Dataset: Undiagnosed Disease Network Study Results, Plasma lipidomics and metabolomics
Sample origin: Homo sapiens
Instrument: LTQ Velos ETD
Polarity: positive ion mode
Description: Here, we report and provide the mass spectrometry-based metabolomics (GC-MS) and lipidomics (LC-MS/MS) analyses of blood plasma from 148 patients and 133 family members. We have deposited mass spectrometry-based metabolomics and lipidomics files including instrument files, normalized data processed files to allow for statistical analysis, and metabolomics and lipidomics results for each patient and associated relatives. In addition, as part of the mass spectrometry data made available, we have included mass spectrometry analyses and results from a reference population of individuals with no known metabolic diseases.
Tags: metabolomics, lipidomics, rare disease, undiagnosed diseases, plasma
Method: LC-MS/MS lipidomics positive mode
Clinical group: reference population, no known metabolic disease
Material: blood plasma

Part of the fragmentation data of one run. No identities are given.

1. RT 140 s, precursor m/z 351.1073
123.080   100.0
165.090   38.5
171.120   72.0
189.013   38.3
193.124   38.8
225.961   37.5
263.123   56.0
289.217   44.6
333.206   56.3
333.238   56.3

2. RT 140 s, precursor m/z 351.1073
123.144   9.4
221.193   7.3
263.322   7.4
289.292   11.7
291.238   12.8
293.172   18.9
305.246   10.6
307.229   7.7
315.199   20.2
333.227   100.0

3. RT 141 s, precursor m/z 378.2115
97.047   53.1
99.082   73.9
101.104   27.5
113.096   25.7
114.992   40.2
157.018   60.3
248.216   29.9
343.197   29.5
360.283   96.7
361.252   100.0

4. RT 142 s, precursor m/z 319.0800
157.048   14.6
158.205   11.0
177.184   11.7
259.159   12.7
261.260   9.5
273.184   12.6
283.297   10.5
291.262   9.6
301.151   100.0
302.132   78.4

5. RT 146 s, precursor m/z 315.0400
187.086   9.4
219.076   8.1
255.177   10.7
269.172   25.4
273.213   6.4
279.200   9.6
283.000   100.0
287.078   25.3
297.159   81.0
298.197   11.8

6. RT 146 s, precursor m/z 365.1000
185.042   12.6
203.052   18.8
347.255   1.0
365.105   100.0

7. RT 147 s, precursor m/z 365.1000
185.032   81.1
193.143   6.6
203.053   87.4
277.257   8.6
305.136   10.6
307.286   12.4
319.332   14.2
329.329   11.2
347.262   100.0
348.184   7.4

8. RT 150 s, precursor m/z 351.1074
123.117   13.2
179.192   8.5
263.248   14.4
277.299   10.2
291.185   19.0
293.216   20.5
305.237   22.0
315.339   12.4
319.141   10.6
333.329   100.0

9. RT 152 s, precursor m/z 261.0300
183.032   100.0
228.963   98.6
243.102   7.0

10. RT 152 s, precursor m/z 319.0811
97.064   53.6
99.044   100.0
100.048   45.6
109.101   36.2
123.081   39.2
151.111   28.9
175.188   31.1
180.148   25.2
259.115   72.4
289.981   34.5

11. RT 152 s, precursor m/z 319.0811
99.075   17.2
123.033   9.8
157.139   20.0
158.148   11.4
199.168   9.4
221.761   13.8
259.117   31.5
261.261   17.7
301.242   100.0
302.216   81.1

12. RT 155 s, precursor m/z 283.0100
89.077   51.5
123.090   13.6
133.100   85.3
177.065   100.0
195.127   20.8
221.082   13.6
223.143   11.3
237.172   12.7
239.106   16.7
265.076   70.4

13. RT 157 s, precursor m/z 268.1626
186.994   15.2
193.116   100.0
209.139   3.5
250.164   3.9
251.203   6.6

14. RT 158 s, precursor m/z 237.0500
123.055   18.5
137.137   5.0
177.137   18.8
179.172   19.4
191.123   7.9
195.190   8.2
201.185   8.0
205.060   12.9
209.143   4.5
219.136   100.0

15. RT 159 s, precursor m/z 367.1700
123.041   20.0
137.057   9.3
193.083   5.1
203.029   11.0
237.110   18.1
253.104   5.8
265.141   5.8
285.070   5.2
307.151   5.8
367.174   100.0

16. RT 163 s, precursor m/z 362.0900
207.036   52.0
265.094   100.0
282.142   12.9
344.204   3.8
345.185   10.0

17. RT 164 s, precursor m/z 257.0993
159.172   23.2
167.174   9.9
175.040   68.0
181.224   9.6
211.167   26.1
213.129   11.8
215.154   11.2
225.187   19.7
239.047   100.0
240.059   11.0

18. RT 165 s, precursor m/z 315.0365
187.101   20.6
227.121   17.9
233.038   35.3
255.106   28.3
269.167   30.0
271.185   14.0
282.994   100.0
287.152   14.8
297.103   72.6
298.196   26.9

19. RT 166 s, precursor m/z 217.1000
147.151   8.2
155.099   34.6
157.111   9.5
159.104   18.8
161.176   12.4
171.140   8.6
173.045   100.0
175.160   19.8
189.136   30.8
199.107   60.8

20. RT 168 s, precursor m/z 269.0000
104.992   100.0
123.041   5.1
181.083   10.4
186.912   13.5
186.995   27.9
193.131   17.9

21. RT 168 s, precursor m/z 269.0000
123.069   8.0
169.081   3.8
181.077   14.2
186.994   100.0
193.179   5.4
209.147   5.4
211.145   3.2
223.242   3.2
251.089   19.3
252.223   4.6

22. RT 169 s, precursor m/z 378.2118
101.067   8.6
111.142   7.9
113.052   7.4
115.042   10.7
157.115   7.0
248.118   8.4
318.223   7.0
360.255   20.2
361.138   18.2
378.208   100.0

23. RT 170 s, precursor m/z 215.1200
101.104   3.7
127.104   5.0
153.139   3.7
155.170   7.7
157.114   6.7
169.190   14.7
183.169   5.3
197.173   45.5
198.175   4.3
215.120   100.0

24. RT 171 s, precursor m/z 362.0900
99.044   1.0
113.059   2.3
185.081   1.1
207.063   17.6
265.104   34.4
282.131   2.2
362.088   100.0

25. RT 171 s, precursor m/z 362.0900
113.137   3.5
207.039   56.2
265.112   100.0
282.197   13.1
327.247   4.1
344.307   5.6
345.273   14.1

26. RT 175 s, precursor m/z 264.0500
95.075   11.2
124.073   8.4
132.121   6.7
149.040   10.2
167.047   12.6
184.086   100.0
204.028   11.6
206.003   9.3
245.189   5.1
246.155   7.6

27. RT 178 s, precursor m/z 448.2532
99.044   14.8
115.052   16.2
123.083   16.6
169.055   26.9
318.239   32.7
326.305   22.4
371.236   13.9
413.126   39.6
430.317   37.7
431.229   100.0

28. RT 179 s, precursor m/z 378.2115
97.052   29.4
99.119   44.7
113.114   37.5
115.117   39.7
123.142   23.1
141.021   23.9
157.038   38.5
248.096   27.6
360.262   57.5
361.151   100.0

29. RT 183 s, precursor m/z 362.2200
99.117   19.8
115.071   10.3
123.084   8.2
157.156   11.7
207.016   33.5
265.172   62.8
282.197   10.3
327.048   8.0
344.280   23.0
345.171   100.0

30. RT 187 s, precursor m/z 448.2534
97.055   13.1
99.090   16.8
113.136   13.1
123.026   17.1
169.034   25.1
318.191   28.1
371.174   12.8
413.283   35.2
430.291   26.4
431.197   100.0

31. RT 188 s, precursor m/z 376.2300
97.040   10.4
99.033   34.5
113.024   12.2
141.043   7.8
157.054   49.7
169.134   9.2
313.275   6.2
341.179   41.5
358.364   28.6
359.175   100.0

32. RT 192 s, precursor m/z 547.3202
417.277   25.4
449.168   9.2
487.213   12.5
489.407   10.6
512.291   10.4
528.491   17.2
529.303   54.1
530.315   47.0
538.716   8.2
547.312   100.0

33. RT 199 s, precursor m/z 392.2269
97.029   17.9
99.121   26.5
113.147   20.2
115.137   13.9
157.077   27.1
329.192   14.8
357.140   30.2
374.247   55.0
375.125   100.0
392.221   84.7

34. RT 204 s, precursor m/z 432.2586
99.086   4.6
113.047   5.7
123.092   3.9
157.002   3.9
302.170   5.6
355.148   4.0
381.175   6.1
387.170   19.4
397.192   10.6
415.222   100.0

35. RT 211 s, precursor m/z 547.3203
417.288   26.3
448.968   11.1
459.234   10.5
487.108   15.7
489.296   13.5
512.257   18.9
528.735   26.8
529.409   54.3
530.253   52.0
547.314   100.0

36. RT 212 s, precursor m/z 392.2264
97.034   20.3
99.108   28.5
113.078   30.5
115.140   14.8
157.079   28.9
329.255   14.6
341.168   16.3
357.149   38.9
374.307   78.9
375.157   100.0

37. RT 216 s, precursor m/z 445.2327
271.269   51.4
385.171   19.8
387.277   13.4
399.343   24.8
409.317   20.3
410.362   13.9
427.310   100.0
428.311   47.3
429.133   41.7
436.890   27.2

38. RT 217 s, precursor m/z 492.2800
111.140   15.1
113.074   18.7
123.061   15.3
157.169   16.5
362.258   44.6
432.261   27.6
457.302   32.8
473.464   21.7
474.411   100.0
475.302   84.4

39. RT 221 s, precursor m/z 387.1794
97.053   4.7
105.089   100.0
119.072   6.7
127.014   15.6
255.105   4.6
263.091   14.2
265.159   9.4
281.082   46.9
369.228   16.1
370.250   5.2

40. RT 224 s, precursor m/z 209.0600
113.032   7.8
123.113   5.2
135.076   9.2
149.123   16.6
151.138   13.8
163.099   12.5
167.147   26.2
173.120   7.2
181.090   9.8
191.118   100.0

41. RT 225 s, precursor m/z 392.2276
97.107   21.8
99.105   26.8
113.089   34.0
115.124   12.7
127.084   12.1
157.046   23.0
262.212   11.9
357.261   35.8
374.254   75.4
375.160   100.0

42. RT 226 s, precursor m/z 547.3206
417.293   44.0
449.125   16.2
459.345   13.6
487.339   18.6
489.305   15.1
512.368   19.7
515.349   11.6
528.722   32.3
529.434   100.0
530.322   83.9

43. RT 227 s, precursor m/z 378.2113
99.135   57.2
101.059   47.8
111.056   50.2
113.009   53.8
115.092   64.5
141.079   33.0
157.081   62.0
248.206   30.4
360.235   81.5
361.173   100.0

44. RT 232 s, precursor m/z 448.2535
97.041   15.1
99.076   19.3
115.033   20.9
169.021   27.0
318.154   34.6
392.099   21.2
413.056   36.7
429.411   21.0
430.409   44.8
431.224   100.0

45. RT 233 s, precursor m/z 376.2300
97.074   9.9
99.057   36.8
111.153   8.1
113.009   8.8
157.082   45.4
169.077   7.0
299.075   8.1
341.215   33.5
358.390   25.0
359.204   100.0

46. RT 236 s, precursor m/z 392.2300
99.053   27.6
113.117   19.7
123.147   18.3
157.060   23.6
262.213   11.7
332.362   10.6
356.312   17.0
357.275   29.6
374.317   71.4
375.238   100.0

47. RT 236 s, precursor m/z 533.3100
97.065   85.6
115.075   68.6
123.041   100.0
123.080   85.0
153.052   46.5
197.078   68.7
255.120   70.0
343.174   53.7
474.867   55.8
515.337   49.7

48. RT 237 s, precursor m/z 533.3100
403.276   26.3
435.265   12.3
473.282   30.6
475.090   15.9
497.554   14.5
498.319   16.1
515.359   100.0
516.279   57.6
524.778   38.9
525.391   12.5

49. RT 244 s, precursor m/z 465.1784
331.166   3.4
377.149   3.1
387.215   62.9
409.115   37.0
433.162   100.0
433.767   3.5
447.364   8.1

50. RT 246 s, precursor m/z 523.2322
293.218   20.4
393.312   33.3
435.293   24.4
463.304   56.9
465.240   94.4
477.364   15.2
487.433   20.5
504.598   48.3
505.410   100.0
506.391   17.2

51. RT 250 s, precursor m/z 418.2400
99.082   10.6
113.068   5.6
123.104   6.9
157.015   6.6
341.129   11.4
358.238   5.3
373.266   5.1
383.234   21.2
400.313   24.0
401.198   100.0

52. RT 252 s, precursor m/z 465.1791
387.180   58.4
409.116   50.1
433.167   100.0
447.308   3.8

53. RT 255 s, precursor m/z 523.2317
251.162   19.7
365.205   17.0
393.278   35.1
409.261   21.4
435.294   20.2
463.219   50.1
465.227   100.0
504.652   59.6
505.374   94.9
506.350   17.0

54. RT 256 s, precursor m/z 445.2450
313.209   12.6
385.184   22.0
387.277   11.2
399.269   18.6
409.349   19.7
410.329   9.4
427.295   100.0
428.257   69.9
429.129   36.3
436.788   36.1

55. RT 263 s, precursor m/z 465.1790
331.128   3.5
387.202   62.4
409.111   44.6
433.154   100.0

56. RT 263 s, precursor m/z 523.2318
266.911   6.2
365.241   5.9
393.313   7.8
409.347   10.0
463.230   11.7
465.177   100.0
477.410   5.8
504.709   16.1
505.342   26.8
506.242   8.0

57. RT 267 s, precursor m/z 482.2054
351.098   3.3
421.086   5.1
422.170   3.2
446.461   3.3
463.303   10.3
464.474   24.8
465.227   100.0

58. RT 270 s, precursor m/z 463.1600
275.008   15.9
351.039   19.2
407.101   100.0
463.163   32.9

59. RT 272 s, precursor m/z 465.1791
331.174   3.2
387.200   61.5
409.148   23.2
433.166   100.0

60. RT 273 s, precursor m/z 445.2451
313.273   12.6
347.223   9.8
385.173   11.1
387.206   13.5
399.303   9.5
409.271   19.8
427.270   100.0
428.248   47.5
429.116   26.0
436.710   29.0
